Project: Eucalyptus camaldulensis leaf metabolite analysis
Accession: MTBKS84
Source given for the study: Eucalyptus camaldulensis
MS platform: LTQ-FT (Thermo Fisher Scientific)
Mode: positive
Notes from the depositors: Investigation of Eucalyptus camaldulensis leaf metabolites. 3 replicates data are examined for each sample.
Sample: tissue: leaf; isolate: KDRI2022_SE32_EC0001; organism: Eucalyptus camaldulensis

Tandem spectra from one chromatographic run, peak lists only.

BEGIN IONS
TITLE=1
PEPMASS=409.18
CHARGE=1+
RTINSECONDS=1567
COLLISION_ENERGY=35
145.20 2
175.06 2
185.07 27
187.20 2
189.15 3
201.00 6
203.13 100
206.92 1
229.11 61
230.24 6
231.24 8
247.13 33
255.09 4
289.10 24
292.34 2
300.02 3
305.53 2
314.42 2
319.16 11
321.22 1
325.24 2
327.69 3
349.24 17
351.40 2
353.17 10
363.06 32
367.06 14
368.32 1
371.33 2
373.12 2
380.38 1
381.37 3
386.89 2
390.36 3
391.17 15
399.90 4
END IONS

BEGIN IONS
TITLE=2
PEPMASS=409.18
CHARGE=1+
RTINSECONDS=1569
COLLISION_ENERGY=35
143.10 2
176.07 3
185.03 39
187.26 1
189.27 2
201.12 14
203.09 85
229.11 52
231.16 12
233.16 2
246.46 4
247.24 31
255.26 2
289.25 27
290.23 2
309.03 1
316.16 2
318.27 1
319.27 9
327.92 2
343.33 3
345.11 5
349.17 9
351.24 3
353.30 6
363.17 100
365.29 4
367.22 12
371.36 3
373.23 5
378.02 4
380.48 10
381.50 3
391.10 23
391.80 2
400.21 12
END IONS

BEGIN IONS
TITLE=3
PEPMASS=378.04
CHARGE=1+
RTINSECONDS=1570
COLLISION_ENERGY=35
309.97 100
END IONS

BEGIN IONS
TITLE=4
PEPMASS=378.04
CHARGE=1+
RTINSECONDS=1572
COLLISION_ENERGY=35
309.95 100
END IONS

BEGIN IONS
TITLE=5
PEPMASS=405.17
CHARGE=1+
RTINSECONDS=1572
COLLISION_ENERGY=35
203.09 2
214.79 2
237.44 2
239.23 4
240.90 3
242.15 3
243.20 15
245.13 3
273.20 66
275.20 25
301.22 8
305.14 100
314.38 6
315.25 14
316.73 4
317.37 10
318.38 6
319.18 26
320.52 3
323.43 18
324.21 5
324.94 3
335.14 2
336.36 2
338.43 11
339.15 6
344.33 3
345.17 2
348.03 2
357.08 2
360.29 6
361.31 2
375.20 3
380.76 2
387.30 14
396.11 6
END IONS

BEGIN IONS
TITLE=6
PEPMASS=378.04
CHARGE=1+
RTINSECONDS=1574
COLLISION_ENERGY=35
309.96 100
END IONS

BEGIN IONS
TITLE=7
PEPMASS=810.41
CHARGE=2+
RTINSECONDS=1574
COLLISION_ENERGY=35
308.22 2
421.21 2
439.19 2
456.26 2
538.50 1
555.30 1
626.38 1
666.15 14
671.09 1
680.07 55
680.98 4
722.65 14
727.79 4
728.61 1
736.58 100
737.45 7
780.46 1
788.16 19
789.00 1
793.25 8
794.00 2
801.71 4
994.45 4
995.53 2
1065.48 7
1066.47 3
1164.52 17
1165.57 9
1166.64 2
1221.54 8
1222.58 5
1358.61 1
END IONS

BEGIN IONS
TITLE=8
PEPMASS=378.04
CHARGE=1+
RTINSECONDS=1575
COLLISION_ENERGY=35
309.97 100
END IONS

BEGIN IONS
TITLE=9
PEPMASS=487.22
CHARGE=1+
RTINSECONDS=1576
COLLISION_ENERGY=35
203.07 1
275.21 2
333.08 1
335.14 100
355.08 3
END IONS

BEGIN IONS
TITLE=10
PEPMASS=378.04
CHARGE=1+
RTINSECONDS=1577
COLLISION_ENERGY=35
309.99 100
END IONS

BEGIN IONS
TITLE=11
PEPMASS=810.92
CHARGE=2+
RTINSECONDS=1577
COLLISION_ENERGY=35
308.20 4
421.24 2
439.26 2
456.20 4
538.36 2
555.31 3
609.30 2
665.89 16
666.51 10
671.20 2
679.87 55
680.53 40
713.77 2
722.66 23
723.59 2
727.84 8
728.61 2
736.39 100
737.00 75
788.14 27
788.94 4
793.21 14
794.01 5
801.36 3
802.02 5
994.44 8
995.45 3
1065.47 12
1066.53 7
1136.64 2
1164.56 29
1165.60 17
1166.57 4
1221.58 13
1222.68 8
1358.64 2
END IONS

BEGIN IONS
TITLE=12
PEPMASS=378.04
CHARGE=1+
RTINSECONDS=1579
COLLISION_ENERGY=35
309.98 100
END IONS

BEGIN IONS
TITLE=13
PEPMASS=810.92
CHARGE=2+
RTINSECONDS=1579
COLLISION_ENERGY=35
308.13 2
439.23 1
456.23 2
538.38 1
555.37 1
626.35 1
666.05 13
666.90 2
671.36 1
679.82 31
680.45 29
714.50 1
722.66 14
723.48 2
727.75 5
728.35 2
736.60 100
737.44 9
780.38 1
787.88 12
788.48 8
789.10 1
793.23 8
794.01 3
801.63 5
994.46 5
995.46 2
1065.48 7
1066.50 4
1164.56 19
1165.56 8
1166.63 2
1221.54 9
1222.59 5
1358.64 2
1359.71 1
END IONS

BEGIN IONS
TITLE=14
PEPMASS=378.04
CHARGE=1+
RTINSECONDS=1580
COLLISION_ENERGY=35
309.96 100
END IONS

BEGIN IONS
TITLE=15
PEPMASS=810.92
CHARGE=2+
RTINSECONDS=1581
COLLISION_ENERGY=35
308.19 2
439.22 2
456.26 2
538.19 2
555.27 1
626.43 1
666.10 13
671.27 2
679.80 29
680.44 24
722.39 8
723.03 9
727.64 4
728.41 1
736.56 100
737.46 7
787.85 10
788.53 9
793.17 7
794.03 3
801.65 4
994.49 4
995.49 2
1065.38 8
1066.52 4
1164.52 16
1165.54 9
1166.62 1
1221.57 6
1222.61 4
1358.61 1
1359.64 1
END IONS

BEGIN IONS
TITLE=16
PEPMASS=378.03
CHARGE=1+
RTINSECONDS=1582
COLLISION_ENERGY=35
309.98 100
END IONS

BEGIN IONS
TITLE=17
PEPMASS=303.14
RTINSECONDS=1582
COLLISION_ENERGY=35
107.34 2
132.06 2
141.19 16
142.90 2
157.08 4
163.13 2
173.24 4
185.11 100
192.68 2
201.12 5
212.58 14
213.24 6
215.01 4
217.38 13
222.53 4
225.22 4
228.17 2
231.14 5
233.12 6
240.14 3
243.60 6
245.15 2
252.27 8
252.89 3
253.49 4
259.66 5
260.70 2
263.05 2
275.02 15
282.66 12
285.10 58
286.51 5
287.24 5
288.74 6
290.92 2
294.11 12
END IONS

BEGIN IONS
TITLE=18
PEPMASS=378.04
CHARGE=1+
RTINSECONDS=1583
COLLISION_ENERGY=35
309.93 100
END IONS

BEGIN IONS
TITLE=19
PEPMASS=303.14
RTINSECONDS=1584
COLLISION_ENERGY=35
141.13 26
144.31 2
145.31 6
153.32 8
163.16 2
175.14 3
177.22 3
182.15 3
185.09 100
189.31 2
199.03 3
200.37 3
209.23 3
213.24 10
221.16 3
221.87 4
229.00 7
231.50 4
237.28 3
241.04 11
243.15 3
244.15 4
245.31 3
256.98 6
259.09 3
259.96 3
269.16 4
272.06 4
275.19 2
276.20 2
285.11 85
286.15 8
288.20 4
291.68 13
293.93 3
303.26 6
END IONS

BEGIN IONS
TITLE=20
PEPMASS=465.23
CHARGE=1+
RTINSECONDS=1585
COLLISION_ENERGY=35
153.00 4
161.03 4
203.02 5
205.14 5
207.20 4
245.07 10
246.19 5
247.21 8
277.11 3
285.13 3
293.24 4
294.96 7
303.14 100
304.16 4
319.15 4
331.27 7
332.29 4
333.16 9
347.14 21
348.14 28
349.19 97
360.07 4
361.22 28
375.31 4
377.21 7
378.17 17
379.20 55
397.21 38
399.12 5
401.04 5
411.28 3
419.02 6
429.24 11
435.17 3
447.11 80
456.45 3
END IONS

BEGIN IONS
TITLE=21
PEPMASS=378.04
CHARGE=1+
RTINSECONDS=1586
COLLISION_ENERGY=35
309.97 100
END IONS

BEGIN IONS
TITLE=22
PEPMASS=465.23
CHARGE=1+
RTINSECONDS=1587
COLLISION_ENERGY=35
153.11 4
203.23 5
205.12 6
207.22 3
245.17 11
246.09 9
247.15 11
267.19 2
275.08 3
277.17 4
291.17 2
295.06 5
303.25 100
304.30 5
312.80 3
319.20 3
331.24 8
332.36 7
333.28 17
347.15 18
348.15 26
349.15 78
359.68 4
361.05 20
377.23 7
378.18 13
379.28 48
397.18 14
399.25 6
401.27 4
419.13 3
421.27 3
429.24 10
446.65 11
447.27 56
456.22 3
END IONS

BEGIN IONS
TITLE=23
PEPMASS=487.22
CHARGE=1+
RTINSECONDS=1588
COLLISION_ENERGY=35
275.22 4
335.08 100
END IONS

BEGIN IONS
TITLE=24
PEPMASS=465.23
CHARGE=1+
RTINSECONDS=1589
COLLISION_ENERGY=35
153.15 6
203.14 3
205.15 5
207.18 4
245.11 6
246.12 3
247.15 6
267.24 2
275.30 2
277.14 3
285.15 4
293.15 2
294.80 8
301.58 2
303.17 100
304.32 3
317.83 2
319.12 2
331.28 3
332.17 3
333.16 7
347.25 11
348.09 22
349.15 55
360.41 5
361.24 6
377.06 3
378.16 10
379.13 37
397.15 12
421.05 2
429.22 13
432.88 2
435.17 5
437.12 3
447.18 45
END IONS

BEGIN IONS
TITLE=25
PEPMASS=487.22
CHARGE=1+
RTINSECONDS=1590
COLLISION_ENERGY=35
275.16 4
335.11 100
END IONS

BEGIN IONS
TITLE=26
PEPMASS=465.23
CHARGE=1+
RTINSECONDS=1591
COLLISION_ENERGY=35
153.08 6
203.16 3
204.03 2
205.15 2
245.00 2
247.21 6
292.94 2
294.96 5
303.22 100
304.36 3
313.04 1
315.15 2
319.22 1
331.22 2
332.11 2
333.12 5
345.04 3
347.13 9
348.20 15
349.24 45
359.16 2
360.95 8
375.33 2
377.31 6
378.28 9
379.17 17
389.30 1
397.14 9
399.29 2
405.26 3
419.10 2
421.23 1
429.22 6
433.01 2
447.15 40
456.67 2
END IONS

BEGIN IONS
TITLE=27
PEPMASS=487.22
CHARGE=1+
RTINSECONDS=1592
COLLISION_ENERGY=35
275.10 3
335.13 100
END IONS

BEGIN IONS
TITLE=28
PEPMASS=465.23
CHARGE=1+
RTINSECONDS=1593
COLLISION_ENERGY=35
153.28 3
203.09 3
204.17 2
205.08 2
246.00 2
275.23 2
277.14 3
285.13 2
295.18 2
303.20 100
312.91 3
315.16 2
319.26 2
331.25 2
332.31 3
333.16 6
344.76 3
347.13 11
348.14 17
349.14 44
355.13 2
361.25 5
375.32 3
377.38 5
378.24 5
379.15 21
397.18 9
399.38 2
405.31 2
411.10 2
419.03 3
421.14 2
429.21 9
433.11 2
446.54 6
447.27 35
END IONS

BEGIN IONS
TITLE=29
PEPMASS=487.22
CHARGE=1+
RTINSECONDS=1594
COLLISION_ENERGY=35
275.18 4
335.13 100
END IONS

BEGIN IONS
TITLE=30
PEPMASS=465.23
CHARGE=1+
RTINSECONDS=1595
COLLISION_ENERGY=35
135.27 3
153.08 8
203.16 9
277.10 5
285.23 3
293.22 2
295.04 13
303.11 100
304.16 2
312.91 4
315.08 2
317.22 2
318.14 2
319.30 3
324.13 2
325.95 2
331.19 3
332.00 3
333.09 7
345.27 2
347.13 8
348.32 23
349.22 44
361.14 9
361.96 2
375.19 3
377.00 5
378.08 11
379.23 26
397.09 17
399.22 2
419.19 5
420.36 3
421.31 3
429.16 9
447.09 56
END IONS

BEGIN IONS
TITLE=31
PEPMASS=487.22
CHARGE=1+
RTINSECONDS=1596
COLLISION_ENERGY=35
275.17 4
335.10 100
END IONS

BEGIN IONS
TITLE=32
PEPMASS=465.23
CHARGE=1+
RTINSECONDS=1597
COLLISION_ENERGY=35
153.19 4
203.11 4
205.12 3
275.03 3
277.08 5
295.05 4
303.19 100
304.31 3
312.75 5
315.21 2
319.21 2
324.15 4
326.09 3
331.26 3
332.35 4
333.37 5
342.99 2
345.09 3
347.17 10
348.18 16
349.21 43
360.42 2
361.26 4
374.97 4
377.22 2
378.18 5
379.14 19
397.10 24
405.21 3
419.12 10
420.62 3
421.44 2
429.17 7
432.96 3
447.16 56
455.98 3
END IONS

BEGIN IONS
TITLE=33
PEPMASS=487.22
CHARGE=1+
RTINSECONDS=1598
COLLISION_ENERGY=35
275.09 4
335.14 100
END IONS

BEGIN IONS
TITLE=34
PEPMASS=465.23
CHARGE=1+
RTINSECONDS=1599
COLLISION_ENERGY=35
185.11 2
203.03 3
205.20 2
247.00 2
275.18 2
277.14 13
293.24 2
295.03 2
303.11 100
304.26 4
312.37 3
324.10 7
331.44 3
332.35 3
333.29 6
335.08 3
345.32 2
347.14 11
348.13 14
349.24 51
361.15 5
375.20 5
377.30 4
378.09 8
379.25 25
397.15 23
399.24 2
405.20 3
407.29 3
419.13 7
420.84 4
427.18 2
429.08 11
447.15 54
448.31 2
456.27 5
END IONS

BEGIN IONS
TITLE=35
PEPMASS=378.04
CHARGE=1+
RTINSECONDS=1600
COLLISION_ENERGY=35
309.97 100
END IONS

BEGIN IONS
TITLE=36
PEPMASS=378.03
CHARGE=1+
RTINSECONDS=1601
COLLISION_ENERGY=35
309.99 100
END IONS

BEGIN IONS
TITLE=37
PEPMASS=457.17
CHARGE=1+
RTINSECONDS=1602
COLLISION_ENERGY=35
227.12 3
245.16 3
289.14 4
371.19 9
395.17 1
413.20 100
END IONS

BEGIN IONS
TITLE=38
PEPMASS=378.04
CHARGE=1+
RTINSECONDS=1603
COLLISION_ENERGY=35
309.99 100
END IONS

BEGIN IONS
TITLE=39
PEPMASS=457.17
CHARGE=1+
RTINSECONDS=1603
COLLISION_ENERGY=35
227.08 3
245.08 3
289.13 4
371.28 8
395.22 1
413.21 100
END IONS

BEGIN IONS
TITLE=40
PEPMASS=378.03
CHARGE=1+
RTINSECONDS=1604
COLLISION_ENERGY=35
309.99 100
END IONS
